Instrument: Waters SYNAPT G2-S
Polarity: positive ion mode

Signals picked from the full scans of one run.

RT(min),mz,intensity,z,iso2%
17.31,651.1405,4.6e2,-,-
17.37,158.1539,9.6e2,-,-
17.37,224.0596,9.6e2,-,-
17.37,577.5119,8.0e2,-,-
17.37,615.1780,7.6e2,-,-
17.37,465.3433,7.0e2,-,-
17.37,369.3493,6.4e2,-,-
17.37,565.5203,6.0e2,-,-
17.37,703.5011,5.4e2,-,-
17.37,659.4788,5.2e2,-,-
17.37,563.5027,4.8e2,-,-
17.37,733.5467,4.6e2,-,-
17.37,250.1922,4.6e2,-,-
17.37,180.1023,4.5e2,-,-
17.37,149.0599,4.4e2,-,-
17.37,170.1652,3.8e2,-,-
17.45,536.1631,6.3e3,-,-
17.45,125.0711,1.7e3,-,-
17.45,750.5198,1.5e3,-,-
17.45,322.2118,1.2e3,-,-
17.45,202.1801,5.9e2,-,-
17.45,535.4692,5.6e2,-,-
17.45,789.6199,5.1e2,-,-
17.45,740.4622,5.0e2,-,-
17.45,343.9913,4.9e2,-,-
17.45,688.5199,4.9e2,-,-
17.45,579.5291,4.9e2,-,-
17.45,280.1751,3.6e2,-,-
17.51,149.0235,1.5e3,-,-
17.51,556.4385,9.9e2,-,-
17.51,796.7300,9.2e2,-,-
17.51,427.3874,8.3e2,-,-
17.51,153.0913,6.3e2,-,-
17.51,111.0917,4.7e2,-,-
17.51,609.3859,4.5e2,-,-
17.59,519.1355,1.2e3,-,-
17.59,228.1016,8.8e2,-,-
17.59,224.1282,8.4e2,-,-
17.59,441.3183,8.1e2,-,-
17.59,746.5561,6.9e2,-,-
17.59,788.5963,6.4e2,-,-
17.59,103.0753,5.1e2,-,-
17.59,255.2317,4.8e2,-,-
17.59,428.3786,4.5e2,-,-
17.59,805.5974,4.0e2,-,-
17.59,254.1393,4.0e2,-,-
17.65,817.6478,8.8e2,-,-
17.65,552.6335,8.8e2,-,-
17.65,751.5290,6.7e2,-,-
17.65,399.3573,6.5e2,-,-
17.65,843.6655,5.6e2,-,-
17.65,207.1483,5.6e2,-,-
17.65,814.6204,5.5e2,-,-
17.65,819.6698,4.1e2,-,-
17.73,520.3305,1.3e3,-,-
17.73,307.2010,1.2e3,-,-
17.73,614.1685,1.0e3,-,-
17.73,277.1915,9.3e2,-,-
17.73,210.1871,8.9e2,-,-
17.73,311.2071,7.4e2,-,-
17.73,459.2752,7.0e2,-,-
17.73,834.7487,6.9e2,-,-
17.73,701.4127,6.4e2,-,-
17.73,614.4806,6.4e2,-,-
17.73,220.1697,6.2e2,-,-
17.73,546.3976,5.1e2,-,-
17.73,526.4316,3.5e2,-,-
17.79,415.2520,1.3e3,-,-
17.79,848.7690,8.4e2,-,-
17.79,764.2053,7.3e2,-,-
17.79,506.1043,6.4e2,-,-
17.79,668.6251,6.2e2,-,-
17.79,267.9989,6.1e2,-,-
17.79,325.2086,5.7e2,-,-
17.79,825.7655,4.2e2,-,-
17.79,807.7204,4.0e2,-,-
17.79,601.5172,3.7e2,-,-
17.79,762.5632,3.5e2,-,-
17.85,537.1637,3.3e3,-,-
17.85,268.2630,3.3e3,-,-
17.85,538.1613,2.5e3,-,-
17.85,294.2056,1.4e3,-,-
17.85,268.9770,9.0e2,-,-
17.85,184.1692,8.2e2,-,-
17.85,290.1743,7.8e2,-,-
17.85,577.5206,6.3e2,-,-
17.85,324.2321,5.9e2,-,-
17.85,672.5227,5.5e2,-,-
17.85,759.5650,5.4e2,-,-
17.85,382.2534,5.3e2,-,-
17.85,575.5001,4.8e2,-,-
17.93,206.1175,1.1e3,-,-
17.93,221.1386,7.6e2,-,-
17.93,844.6807,7.1e2,-,-
17.93,468.3842,6.6e2,-,-
17.93,376.3550,6.3e2,-,-
17.93,365.2766,6.2e2,-,-
17.93,149.0452,5.6e2,-,-
17.93,154.1229,4.7e2,-,-
17.93,313.2744,4.5e2,-,-
17.93,750.5334,4.2e2,-,-
17.99,124.0869,1.3e3,-,-
17.99,251.0467,7.6e2,-,-
17.99,537.4804,7.0e2,-,-
17.99,236.1643,7.0e2,-,-
17.99,519.1420,6.1e2,-,-
17.99,780.1572,5.9e2,-,-
17.99,308.0245,5.7e2,-,-
17.99,272.2582,5.0e2,-,-
18.07,296.2942,1.9e3,-,-
18.07,283.1747,1.3e3,-,-
18.07,210.1851,1.1e3,-,-
18.07,781.1418,1.0e3,-,-
18.07,459.2794,9.4e2,-,-
18.07,354.2840,7.6e2,-,-
18.07,782.7202,6.0e2,-,-
18.07,311.2677,5.8e2,-,-
18.07,289.1402,5.0e2,-,-
18.13,237.1955,1.5e3,-,-
18.13,152.1070,1.2e3,-,-
18.13,693.1802,1.1e3,-,-
18.13,388.2527,9.2e2,-,-
18.13,283.0436,8.1e2,-,-
18.13,181.1339,7.3e2,-,-
18.13,207.1492,5.9e2,-,-
18.13,185.1658,5.5e2,-,-
18.13,844.6940,5.1e2,-,-
18.13,759.5537,4.9e2,-,-
18.13,570.4548,4.4e2,-,-
18.13,225.1596,4.4e2,-,-
18.21,133.0860,2.2e3,-,-
18.21,311.2034,1.1e3,-,-
18.21,564.3553,9.5e2,-,-
18.21,374.3399,8.2e2,-,-
18.21,787.5909,8.0e2,-,-
18.21,808.7294,7.4e2,1,-
18.21,784.4885,5.9e2,-,-
18.21,789.6203,5.5e2,-,-
18.21,236.2016,5.4e2,-,-
18.21,223.0815,5.3e2,-,-
18.21,391.3412,4.9e2,-,-
18.21,284.0248,4.8e2,-,-
18.21,773.5882,3.9e2,-,-
18.21,451.3602,3.8e2,-,-
18.21,357.2101,3.8e2,-,-
18.27,613.1804,4.3e3,-,-
18.27,400.9828,9.1e2,-,-
18.27,237.1629,8.0e2,-,-
18.27,491.0528,7.3e2,-,-
18.27,669.6204,7.1e2,-,-
18.27,813.6191,7.1e2,-,-
18.27,760.5664,6.2e2,-,-
18.27,503.3035,6.0e2,-,-
18.27,267.2069,5.9e2,-,-
18.27,208.1332,5.2e2,-,-
18.27,401.2372,5.0e2,-,-
18.27,411.3728,4.8e2,-,-
18.27,835.7526,4.7e2,-,-
18.27,651.1418,3.8e2,-,-
18.33,327.0779,8.3e2,-,-
18.33,239.1486,7.7e2,-,-
18.33,355.2180,7.0e2,-,-
18.33,211.1803,6.4e2,-,-
18.33,103.0753,6.2e2,-,-
18.33,843.6926,6.1e2,-,-
18.33,178.1442,6.0e2,-,-
18.33,299.1617,5.8e2,-,-
18.33,628.4972,5.2e2,-,-
18.33,281.0997,4.9e2,-,-
18.33,773.5721,4.0e2,-,-
18.41,327.2003,2.0e3,-,-
18.41,752.2364,1.9e3,-,-
18.41,225.1959,7.8e2,-,-
18.41,261.1957,7.7e2,-,-
18.41,207.1855,7.3e2,-,-
18.47,371.2263,1.7e3,-,-
18.47,431.0856,1.3e3,-,-
18.47,268.3008,1.1e3,-,-
18.47,652.4084,8.4e2,-,-
18.47,182.1729,8.2e2,-,-
18.47,279.2057,5.6e2,-,-
18.47,282.2063,4.5e2,-,-
18.47,238.1974,4.4e2,-,-
18.55,608.3866,1.1e3,-,-
18.55,693.1691,8.5e2,-,-
18.55,689.1869,7.2e2,-,-
18.55,162.0917,6.5e2,-,-
18.55,171.1490,6.3e2,-,-
18.55,849.7723,5.9e2,-,-
18.55,223.1811,4.9e2,-,-
18.55,118.0649,4.8e2,-,-
18.55,105.0339,4.6e2,-,-
18.61,664.4536,2.4e3,1,-
18.61,184.1807,2.0e3,-,-
18.61,195.1226,7.7e2,-,-
18.61,193.1699,7.4e2,-,-
18.61,325.2122,6.5e2,-,-
18.61,252.1948,5.3e2,-,-
18.61,570.5945,4.6e2,-,-
18.61,533.3366,4.5e2,-,-
18.69,307.0433,2.3e3,-,-
18.69,137.0460,2.1e3,-,-
18.69,845.6816,8.3e2,-,-
18.69,490.0538,7.3e2,-,-
18.69,181.1579,6.1e2,-,-
18.69,328.2051,6.1e2,-,-
18.69,381.0783,5.8e2,-,-
18.69,253.1915,5.6e2,-,-
18.69,521.1350,4.3e2,-,-
18.69,801.6382,3.6e2,-,-
18.75,432.2786,1.0e3,-,-
18.75,543.1223,1.0e3,-,-
18.75,186.1851,6.3e2,-,-
18.75,428.3700,6.0e2,-,-
18.75,537.4895,5.8e2,-,-
18.75,311.2689,5.7e2,-,-
18.75,285.2899,5.7e2,-,-
18.75,489.3169,5.2e2,-,-
18.75,255.2317,4.4e2,-,-
18.75,835.6044,3.4e2,-,-
18.81,214.2528,1.9e3,-,-
18.81,341.3517,8.7e2,-,-
18.81,347.3128,7.6e2,-,-
18.81,325.3281,6.3e2,-,-
18.81,690.2016,6.2e2,-,-
18.81,468.3882,5.9e2,-,-
18.81,262.1822,4.7e2,-,-
18.81,101.0597,3.5e2,-,-
18.89,241.2717,1.3e3,-,-
18.89,816.6396,8.2e2,-,-
18.89,164.1074,6.3e2,-,-
18.89,308.2329,6.2e2,-,-
18.89,179.1537,4.9e2,-,-
18.89,340.3933,4.5e2,-,-
18.89,395.1671,4.1e2,-,-
18.95,309.1908,9.1e2,-,-
18.95,320.2941,8.3e2,-,-
18.95,796.7372,8.3e2,-,-
18.95,363.3106,8.0e2,-,-
18.95,820.7408,7.1e2,-,-
18.95,153.1027,6.9e2,-,-
18.95,324.2006,6.3e2,-,-
18.95,839.6277,6.1e2,-,-
18.95,250.1792,5.4e2,-,-
18.95,658.5090,5.1e2,-,-
18.95,477.3018,4.6e2,-,-
18.95,264.1965,4.5e2,-,-
18.95,297.2980,4.2e2,-,-
18.95,561.3708,3.6e2,-,-
19.03,170.1653,1.6e3,-,-
19.03,241.2352,1.4e3,-,-
19.03,497.2384,6.5e2,-,-
19.03,546.3987,5.7e2,-,-
19.03,180.1015,5.2e2,-,-
19.03,816.6320,4.9e2,-,-
19.03,213.2405,4.4e2,-,-
19.03,629.3089,4.4e2,-,-
19.03,370.3862,4.3e2,-,-
19.03,267.2082,3.6e2,-,-
19.09,237.1594,1.2e3,-,-
19.09,328.2103,9.3e2,-,-
19.09,740.4622,8.4e2,-,-
19.09,222.0854,5.0e2,-,-
19.09,147.0652,4.7e2,-,-
19.09,590.4236,4.4e2,-,-
19.17,312.3621,1.0e3,-,-
19.17,380.2935,1.0e3,-,-
19.17,139.9146,9.0e2,-,-
19.17,829.6703,6.3e2,-,-
19.17,252.2062,6.3e2,-,-
19.17,685.4440,5.1e2,-,-
19.17,457.2983,4.8e2,-,-
19.17,526.4291,4.8e2,-,-
19.17,118.0647,4.6e2,-,-
19.17,366.4080,4.2e2,-,-
19.17,391.3415,4.1e2,-,-
19.23,696.4352,7.7e2,-,-
19.23,167.1179,5.8e2,-,-
19.23,789.6065,5.6e2,-,-
19.23,459.2828,5.5e2,-,-
19.23,338.6869,4.7e2,-,-
19.29,261.1305,1.7e3,-,-
19.29,309.2174,1.4e3,-,-
19.29,343.2946,1.3e3,-,-
19.29,212.2008,8.4e2,-,-
19.29,269.2663,8.0e2,-,-
19.29,584.4716,6.2e2,-,-
19.29,238.1820,5.9e2,-,-
19.29,454.6052,5.4e2,-,-
19.29,788.6204,3.9e2,-,-
19.29,783.1414,3.8e2,-,-
19.37,706.1253,1.6e3,-,-
19.37,182.1902,1.3e3,-,-
19.37,371.3265,1.0e3,-,-
19.37,515.5295,9.9e2,-,-
19.37,417.0317,9.0e2,-,-
19.37,817.6617,8.0e2,-,-
19.37,644.4868,7.3e2,-,-
19.37,815.6353,7.1e2,-,-
19.37,369.4279,6.9e2,-,-
19.37,175.1329,6.3e2,-,-
19.37,537.4836,6.2e2,-,-
19.37,745.5536,5.8e2,-,-
19.37,649.4258,5.8e2,-,-
19.37,665.4176,5.7e2,-,-
19.37,215.2567,5.6e2,-,-
19.37,652.4053,5.5e2,-,-
19.37,137.1076,5.2e2,-,-
19.37,379.1940,5.1e2,-,-
19.37,760.5793,5.0e2,-,-
19.37,367.1536,4.6e2,-,-
19.37,249.1943,3.6e2,-,-
19.37,281.1016,3.3e2,-,-
19.43,752.2306,2.6e3,-,-
19.43,723.5096,1.6e3,-,-
19.43,323.1958,1.3e3,-,-
19.43,388.3884,1.2e3,-,-
19.43,495.2641,8.8e2,-,-
19.43,541.2568,7.6e2,-,-
19.43,577.3690,6.6e2,-,-
19.43,786.5896,6.5e2,-,-
19.43,211.1835,5.8e2,-,-
19.43,407.3335,5.8e2,-,-
19.43,202.1799,4.4e2,-,-
19.43,814.6306,4.1e2,-,-
19.51,210.1569,1.0e3,-,-
19.51,631.1107,8.9e2,-,-
19.51,250.1915,8.9e2,-,-
19.51,710.1974,8.3e2,-,-
19.51,110.0713,6.6e2,-,-
19.51,244.7874,5.7e2,-,-
19.51,236.1663,4.9e2,-,-
19.51,503.3013,4.8e2,-,-
19.51,335.1658,4.3e2,-,-
19.51,291.9935,4.1e2,-,-
19.51,681.4874,3.8e2,-,-
19.57,504.1033,1.1e3,-,-
19.57,763.2045,8.2e2,1,-
19.57,621.3881,6.7e2,-,-
19.57,181.1578,6.6e2,-,-
19.57,308.2322,5.9e2,-,-
19.57,305.1854,5.2e2,-,-
19.57,221.1377,4.5e2,-,-
19.57,813.6059,4.3e2,-,-
19.65,322.7135,7.8e2,-,-
19.65,136.0621,6.5e2,-,-
19.65,693.4555,6.3e2,-,-
19.65,304.7418,5.8e2,-,-
19.65,845.7063,5.7e2,-,-
19.65,297.0452,5.3e2,-,-
19.65,752.6390,5.0e2,-,-
19.65,198.1599,4.9e2,-,-
19.65,153.0912,4.6e2,-,-
19.65,279.2058,4.2e2,-,-
19.65,501.1481,3.8e2,-,-
19.65,228.2689,3.4e2,-,-
19.65,808.7284,3.3e2,-,-
19.71,409.2775,7.2e2,-,-
19.71,154.1229,4.7e2,-,-
19.71,282.2770,3.5e2,-,-
19.77,631.1157,9.8e2,1,-
19.77,270.2164,7.3e2,-,-
19.77,280.1896,7.2e2,-,-
19.77,764.2179,6.1e2,-,-
19.77,193.1471,5.8e2,-,-
19.77,570.5959,5.4e2,-,-
19.77,311.2448,4.4e2,-,-
19.77,143.1185,4.2e2,-,-
19.85,452.6054,6.5e2,-,-
19.85,325.2116,6.5e2,-,-
19.85,432.2739,5.2e2,-,-
19.85,290.1754,4.9e2,-,-
19.85,365.1071,4.8e2,-,-
19.85,240.2072,4.3e2,-,-
19.91,318.7191,8.0e2,-,-
19.91,512.4131,7.9e2,-,-
19.91,701.4164,7.5e2,-,-
19.91,349.3288,7.2e2,-,-
19.91,380.2927,6.0e2,-,-
19.91,745.5456,5.6e2,-,-
19.91,457.2666,4.6e2,-,-
19.99,706.1305,1.7e3,-,-
19.99,792.6700,8.2e2,-,-
19.99,504.1086,7.8e2,-,-
19.99,709.4431,7.5e2,-,-
19.99,468.5803,7.2e2,-,-
19.99,351.0992,6.5e2,-,-
19.99,188.1279,6.1e2,-,-
19.99,652.4122,5.7e2,-,-
19.99,431.3907,4.4e2,-,-
19.99,753.4778,4.3e2,-,-
20.05,331.2081,1.6e3,-,-
20.05,139.9147,1.3e3,-,-
20.05,640.5862,8.9e2,-,-
20.05,483.1779,7.0e2,-,-
20.05,533.3450,6.2e2,-,-
20.05,162.0912,5.1e2,-,-
20.05,732.5499,4.0e2,-,-
20.05,272.2581,3.8e2,-,-
20.05,435.3662,3.1e2,-,-
